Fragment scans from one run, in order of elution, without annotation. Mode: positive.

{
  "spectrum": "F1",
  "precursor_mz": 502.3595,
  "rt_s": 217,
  "peakList": [[89.057, 183], [133.082, 195], [143.111, 169], [147.097, 225], [205.105, 219], [262.053, 177], [434.897, 209], [485.334, 768], [486.332, 336], [502.356, 999]]
}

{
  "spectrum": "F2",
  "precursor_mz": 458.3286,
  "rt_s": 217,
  "peakList": [[161.119, 314], [191.131, 298], [197.059, 355], [209.135, 294], [230.113, 285], [321.169, 371], [340.235, 404], [377.209, 310], [441.310, 999], [458.333, 767]]
}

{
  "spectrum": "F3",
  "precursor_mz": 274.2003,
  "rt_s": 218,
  "peakList": [[101.008, 165], [114.039, 211], [141.035, 122], [144.142, 218], [170.117, 170], [183.109, 138], [188.127, 609], [219.176, 115], [255.216, 143], [274.200, 999]]
}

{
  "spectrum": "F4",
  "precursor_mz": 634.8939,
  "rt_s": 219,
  "peakList": [[102.065, 184], [133.086, 999], [221.141, 346], [266.180, 197], [341.216, 175], [397.238, 219], [429.231, 235], [572.929, 179], [632.859, 173], [634.903, 215]]
}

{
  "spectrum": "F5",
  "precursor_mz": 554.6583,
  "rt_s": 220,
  "peakList": [[89.059, 999], [131.070, 466], [133.082, 658], [177.111, 697], [283.174, 324], [287.152, 401], [327.199, 360], [371.220, 367], [551.343, 548], [552.345, 578]]
}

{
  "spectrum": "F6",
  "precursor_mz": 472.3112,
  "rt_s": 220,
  "peakList": [[177.110, 251], [189.117, 310], [228.119, 405], [277.102, 257], [281.160, 402], [409.102, 268], [435.314, 368], [445.248, 243], [455.292, 999], [470.314, 329]]
}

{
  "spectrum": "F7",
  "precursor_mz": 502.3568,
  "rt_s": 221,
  "peakList": [[133.083, 762], [177.108, 691], [264.122, 657], [299.000, 741], [307.213, 866], [309.203, 670], [321.129, 685], [382.173, 636], [433.146, 691], [500.331, 999]]
}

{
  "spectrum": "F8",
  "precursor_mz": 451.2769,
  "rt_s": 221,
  "peakList": [[89.059, 450], [102.067, 121], [133.087, 999], [177.112, 613], [195.093, 113], [221.140, 205], [276.151, 111], [284.125, 104], [327.200, 165], [419.498, 112]]
}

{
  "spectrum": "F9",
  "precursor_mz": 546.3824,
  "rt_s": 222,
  "peakList": [[103.075, 115], [133.086, 243], [147.101, 236], [191.128, 136], [193.145, 137], [205.145, 168], [301.100, 125], [529.357, 210], [530.361, 135], [546.381, 999]]
}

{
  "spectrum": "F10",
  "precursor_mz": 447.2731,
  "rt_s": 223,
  "peakList": [[89.063, 722], [133.088, 999], [177.114, 614], [243.109, 400], [301.152, 352], [302.038, 385], [339.713, 367], [371.228, 411], [383.145, 389], [447.278, 486]]
}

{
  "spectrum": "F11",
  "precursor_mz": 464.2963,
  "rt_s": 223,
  "peakList": [[89.057, 463], [117.091, 169], [124.079, 147], [133.085, 999], [177.111, 480], [178.116, 80], [221.137, 212], [243.153, 121], [291.156, 87], [353.216, 106]]
}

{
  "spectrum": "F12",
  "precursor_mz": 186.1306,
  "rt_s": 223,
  "peakList": [[93.038, 70], [115.062, 65], [116.052, 82], [127.095, 201], [145.104, 205], [163.116, 999], [164.115, 140], [181.121, 64], [182.124, 98], [186.129, 720]]
}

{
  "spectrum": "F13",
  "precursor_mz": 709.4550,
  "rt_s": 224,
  "peakList": [[89.064, 261], [177.109, 213], [178.119, 248], [193.050, 259], [201.125, 205], [282.201, 209], [391.217, 200], [466.954, 230], [700.928, 490], [709.455, 999]]
}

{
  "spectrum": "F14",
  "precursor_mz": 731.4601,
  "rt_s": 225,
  "peakList": [[133.087, 478], [175.100, 320], [177.108, 725], [239.043, 366], [253.052, 333], [259.120, 307], [369.181, 313], [545.353, 330], [611.675, 300], [731.465, 999]]
}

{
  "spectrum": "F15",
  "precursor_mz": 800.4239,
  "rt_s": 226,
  "peakList": [[133.102, 100], [177.111, 89], [193.049, 755], [237.075, 178], [265.157, 76], [281.095, 73], [430.187, 80], [579.827, 86], [783.412, 138], [800.424, 999]]
}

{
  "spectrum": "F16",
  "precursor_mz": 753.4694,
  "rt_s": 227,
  "peakList": [[89.056, 455], [176.104, 441], [177.142, 610], [199.104, 478], [243.153, 488], [269.133, 544], [277.092, 474], [281.103, 596], [405.171, 999], [744.945, 460]]
}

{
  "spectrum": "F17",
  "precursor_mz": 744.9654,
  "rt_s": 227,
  "peakList": [[175.094, 383], [177.126, 387], [183.102, 387], [184.075, 453], [270.004, 559], [367.128, 378], [395.156, 387], [415.245, 594], [670.050, 471], [744.954, 999]]
}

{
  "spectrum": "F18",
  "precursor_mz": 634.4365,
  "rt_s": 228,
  "peakList": [[147.120, 140], [177.111, 472], [199.098, 185], [201.015, 134], [404.220, 200], [597.301, 134], [600.335, 159], [617.419, 235], [631.383, 134], [634.440, 999]]
}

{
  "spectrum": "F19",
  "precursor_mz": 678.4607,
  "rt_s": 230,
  "peakList": [[133.088, 308], [147.103, 228], [207.136, 179], [286.959, 161], [379.184, 157], [382.197, 150], [423.219, 150], [588.857, 161], [661.442, 205], [678.461, 999]]
}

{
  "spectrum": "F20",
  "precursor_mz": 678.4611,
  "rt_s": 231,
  "peakList": [[127.037, 230], [147.099, 174], [271.159, 200], [293.084, 214], [388.260, 226], [572.710, 208], [665.374, 202], [675.439, 180], [676.457, 315], [678.466, 999]]
}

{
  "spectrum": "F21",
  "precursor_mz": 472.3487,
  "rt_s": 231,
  "peakList": [[159.045, 441], [175.134, 667], [191.127, 400], [219.154, 514], [250.121, 445], [302.056, 465], [307.197, 433], [415.143, 380], [455.320, 882], [472.344, 999]]
}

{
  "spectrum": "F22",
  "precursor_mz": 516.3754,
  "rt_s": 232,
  "peakList": [[103.075, 705], [147.099, 480], [161.119, 999], [177.112, 288], [252.159, 323], [426.715, 397], [499.345, 762], [500.361, 311], [514.339, 326], [516.376, 732]]
}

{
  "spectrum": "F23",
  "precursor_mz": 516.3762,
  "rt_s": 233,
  "peakList": [[103.074, 179], [117.090, 272], [161.114, 181], [177.102, 183], [219.154, 256], [327.198, 211], [499.343, 653], [501.357, 220], [514.358, 433], [516.372, 999]]
}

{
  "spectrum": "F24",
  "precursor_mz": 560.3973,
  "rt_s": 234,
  "peakList": [[101.059, 171], [133.083, 193], [133.099, 171], [191.129, 167], [219.181, 147], [274.252, 182], [443.000, 269], [543.374, 714], [558.335, 197], [560.402, 999]]
}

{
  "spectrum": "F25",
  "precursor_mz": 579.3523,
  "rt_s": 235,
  "peakList": [[87.048, 321], [89.059, 544], [102.065, 332], [130.086, 221], [133.085, 999], [134.089, 330], [177.112, 408], [221.138, 470], [228.122, 261], [266.173, 293]]
}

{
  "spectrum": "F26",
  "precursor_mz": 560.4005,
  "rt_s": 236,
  "peakList": [[201.148, 160], [205.145, 336], [219.162, 254], [305.178, 160], [327.186, 174], [356.178, 184], [496.198, 166], [535.294, 168], [543.364, 186], [560.402, 999]]
}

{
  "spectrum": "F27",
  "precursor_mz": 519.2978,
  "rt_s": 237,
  "peakList": [[193.050, 999], [228.117, 512], [237.076, 448], [306.667, 336], [325.133, 733], [438.231, 301], [498.505, 307], [501.782, 298], [510.791, 692], [517.307, 343]]
}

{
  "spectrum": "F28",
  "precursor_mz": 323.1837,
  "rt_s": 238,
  "peakList": [[98.981, 183], [141.092, 139], [180.066, 132], [187.114, 157], [213.159, 171], [243.171, 139], [277.295, 146], [305.166, 341], [307.148, 197], [323.182, 999]]
}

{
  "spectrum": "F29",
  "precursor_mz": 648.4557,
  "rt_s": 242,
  "peakList": [[87.043, 296], [103.075, 421], [133.086, 462], [228.116, 344], [441.136, 285], [445.056, 270], [525.531, 302], [602.382, 296], [646.442, 522], [648.454, 999]]
}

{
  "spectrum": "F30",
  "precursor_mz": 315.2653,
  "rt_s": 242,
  "peakList": [[106.025, 651], [149.059, 987], [169.086, 801], [202.115, 412], [212.204, 801], [236.199, 441], [241.198, 563], [254.220, 558], [297.184, 627], [315.269, 999]]
}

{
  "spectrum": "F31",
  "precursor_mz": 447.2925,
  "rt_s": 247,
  "peakList": [[85.063, 114], [177.120, 116], [227.967, 146], [243.100, 125], [284.037, 111], [315.167, 95], [341.217, 139], [445.251, 117], [445.282, 99], [447.295, 999]]
}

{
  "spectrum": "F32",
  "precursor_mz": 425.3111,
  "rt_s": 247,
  "peakList": [[89.056, 581], [97.065, 538], [131.087, 629], [133.089, 392], [147.100, 999], [251.107, 388], [271.163, 319], [293.214, 405], [336.088, 581], [360.961, 362]]
}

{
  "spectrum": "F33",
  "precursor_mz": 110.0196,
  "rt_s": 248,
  "peakList": [[77.997, 439], [100.008, 513], [110.021, 999]]
}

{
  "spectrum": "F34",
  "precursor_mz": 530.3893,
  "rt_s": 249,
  "peakList": [[166.095, 446], [177.114, 361], [221.139, 359], [228.115, 511], [326.198, 336], [397.030, 249], [512.197, 314], [513.371, 319], [527.700, 349], [530.392, 999]]
}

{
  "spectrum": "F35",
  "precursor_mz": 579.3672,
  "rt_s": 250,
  "peakList": [[177.107, 149], [228.128, 98], [321.108, 91], [353.227, 93], [371.182, 92], [375.185, 158], [505.104, 94], [558.603, 130], [577.342, 161], [579.370, 999]]
}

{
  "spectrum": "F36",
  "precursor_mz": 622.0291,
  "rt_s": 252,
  "peakList": [[133.082, 77], [227.928, 75], [247.939, 97], [334.958, 62], [477.990, 75], [539.996, 120], [618.453, 62], [618.949, 63], [619.440, 91], [622.031, 999]]
}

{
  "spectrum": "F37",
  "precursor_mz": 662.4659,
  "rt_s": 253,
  "peakList": [[144.079, 230], [177.109, 233], [221.138, 230], [228.122, 240], [293.187, 219], [391.203, 265], [481.190, 265], [534.603, 228], [645.461, 245], [662.460, 999]]
}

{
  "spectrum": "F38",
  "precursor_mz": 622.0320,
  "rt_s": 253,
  "peakList": [[87.080, 66], [118.095, 52], [331.948, 66], [395.968, 53], [457.995, 58], [476.972, 82], [541.019, 57], [611.087, 51], [619.381, 61], [622.032, 999]]
}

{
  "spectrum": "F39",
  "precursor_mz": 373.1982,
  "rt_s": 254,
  "peakList": [[168.035, 230], [189.104, 310], [243.148, 199], [294.003, 230], [309.207, 221], [313.164, 290], [313.256, 172], [329.162, 172], [329.199, 221], [373.193, 999]]
}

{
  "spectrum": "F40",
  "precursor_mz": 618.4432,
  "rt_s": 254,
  "peakList": [[141.123, 317], [157.084, 419], [205.127, 506], [272.066, 310], [322.183, 398], [331.948, 320], [540.011, 383], [583.305, 348], [602.423, 464], [618.438, 999]]
}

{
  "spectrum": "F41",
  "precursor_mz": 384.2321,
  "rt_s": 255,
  "peakList": [[99.079, 234], [120.052, 252], [234.122, 239], [239.182, 217], [259.164, 239], [293.178, 247], [322.202, 227], [349.199, 999], [365.189, 338], [382.075, 239]]
}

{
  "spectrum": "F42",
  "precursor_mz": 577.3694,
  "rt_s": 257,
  "peakList": [[131.069, 210], [193.046, 171], [228.117, 216], [237.087, 123], [241.140, 234], [341.216, 189], [359.223, 999], [360.227, 176], [518.612, 124], [570.315, 159]]
}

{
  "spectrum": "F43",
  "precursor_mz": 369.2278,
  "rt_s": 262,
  "peakList": [[189.091, 190], [243.088, 263], [257.106, 140], [259.120, 602], [260.129, 263], [305.072, 999], [305.218, 266], [317.222, 145], [323.078, 295], [333.210, 178]]
}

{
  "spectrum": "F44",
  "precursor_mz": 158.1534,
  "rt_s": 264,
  "peakList": [[130.121, 129], [158.153, 999]]
}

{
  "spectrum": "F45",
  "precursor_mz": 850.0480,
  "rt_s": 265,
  "peakList": [[147.104, 123], [159.074, 128], [256.127, 126], [357.192, 121], [432.942, 126], [447.460, 143], [601.605, 155], [807.997, 999], [832.583, 160], [850.052, 242]]
}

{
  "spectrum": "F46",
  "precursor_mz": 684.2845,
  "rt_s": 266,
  "peakList": [[90.058, 275], [133.089, 431], [353.223, 729], [355.190, 590], [385.087, 999], [400.668, 292], [667.258, 402], [681.444, 848], [682.438, 843], [684.287, 456]]
}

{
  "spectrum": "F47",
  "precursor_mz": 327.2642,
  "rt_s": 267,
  "peakList": [[148.082, 60], [157.118, 53], [193.116, 107], [209.155, 51], [267.215, 41], [269.173, 55], [284.253, 42], [286.307, 67], [309.207, 32], [327.264, 999]]
}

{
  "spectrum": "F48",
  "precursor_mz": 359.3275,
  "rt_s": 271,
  "peakList": [[160.105, 217], [163.042, 157], [226.219, 439], [227.125, 144], [229.196, 153], [240.232, 999], [257.003, 196], [269.193, 144], [357.207, 510], [359.333, 711]]
}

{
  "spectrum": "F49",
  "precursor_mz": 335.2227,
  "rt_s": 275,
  "peakList": [[185.138, 211], [187.153, 268], [189.124, 231], [255.174, 215], [271.210, 403], [289.222, 398], [315.189, 213], [317.185, 383], [333.205, 555], [335.226, 999]]
}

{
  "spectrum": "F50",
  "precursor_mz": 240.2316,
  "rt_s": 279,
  "peakList": [[106.058, 111], [126.976, 63], [183.171, 161], [193.092, 146], [195.069, 98], [198.214, 22], [204.142, 69], [205.119, 92], [237.096, 87], [240.231, 999]]
}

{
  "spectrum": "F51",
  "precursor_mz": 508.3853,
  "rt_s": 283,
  "peakList": [[165.112, 32], [244.091, 40], [268.221, 28], [270.238, 46], [294.192, 187], [303.191, 28], [340.193, 93], [446.216, 30], [487.732, 29], [508.383, 999]]
}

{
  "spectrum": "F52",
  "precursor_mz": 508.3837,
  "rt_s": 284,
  "peakList": [[89.061, 125], [131.070, 108], [228.234, 175], [294.198, 132], [322.191, 108], [340.203, 111], [343.031, 115], [450.213, 119], [492.359, 149], [508.385, 999]]
}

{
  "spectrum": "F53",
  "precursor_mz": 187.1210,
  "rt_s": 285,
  "peakList": [[127.096, 191], [163.116, 208], [163.945, 173], [187.123, 999]]
}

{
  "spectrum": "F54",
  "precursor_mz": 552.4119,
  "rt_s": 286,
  "peakList": [[101.058, 206], [133.084, 229], [188.099, 131], [228.088, 111], [228.120, 156], [229.119, 211], [371.177, 130], [462.380, 112], [526.989, 145], [552.411, 999]]
}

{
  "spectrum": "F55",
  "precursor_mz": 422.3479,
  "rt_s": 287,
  "peakList": [[208.117, 170], [286.272, 244], [330.299, 364], [339.197, 140], [345.199, 147], [390.221, 145], [404.341, 166], [420.242, 198], [420.366, 767], [422.353, 999]]
}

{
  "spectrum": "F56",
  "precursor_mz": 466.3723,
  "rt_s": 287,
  "peakList": [[176.126, 65], [180.101, 30], [184.117, 28], [220.159, 41], [271.244, 29], [298.187, 36], [323.226, 29], [330.300, 118], [464.356, 44], [466.372, 999]]
}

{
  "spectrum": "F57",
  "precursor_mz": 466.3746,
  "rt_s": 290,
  "peakList": [[135.025, 59], [177.114, 59], [255.210, 96], [286.274, 66], [317.206, 55], [392.106, 79], [405.303, 92], [464.355, 115], [464.392, 185], [466.375, 999]]
}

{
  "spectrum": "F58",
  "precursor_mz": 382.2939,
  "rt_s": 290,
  "peakList": [[112.038, 260], [137.097, 240], [158.041, 999], [226.214, 385], [261.151, 328], [317.213, 642], [318.216, 777], [319.215, 291], [327.139, 254], [329.178, 280]]
}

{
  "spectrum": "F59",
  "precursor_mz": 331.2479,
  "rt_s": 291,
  "peakList": [[161.087, 259], [173.099, 223], [201.125, 223], [203.117, 239], [267.171, 223], [273.136, 228], [277.222, 726], [295.224, 999], [296.229, 225], [313.259, 244]]
}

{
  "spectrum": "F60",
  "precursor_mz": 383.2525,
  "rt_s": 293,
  "peakList": [[79.990, 140], [158.037, 233], [226.215, 161], [278.141, 162], [313.200, 230], [318.222, 136], [324.236, 401], [325.239, 171], [381.247, 182], [383.251, 999]]
}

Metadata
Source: Homo sapiens
Acquired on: maXis
Preparation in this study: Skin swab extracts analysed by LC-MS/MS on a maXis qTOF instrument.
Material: skin swab extract
Study: skin swabs
Keywords: skin swabs, lesions
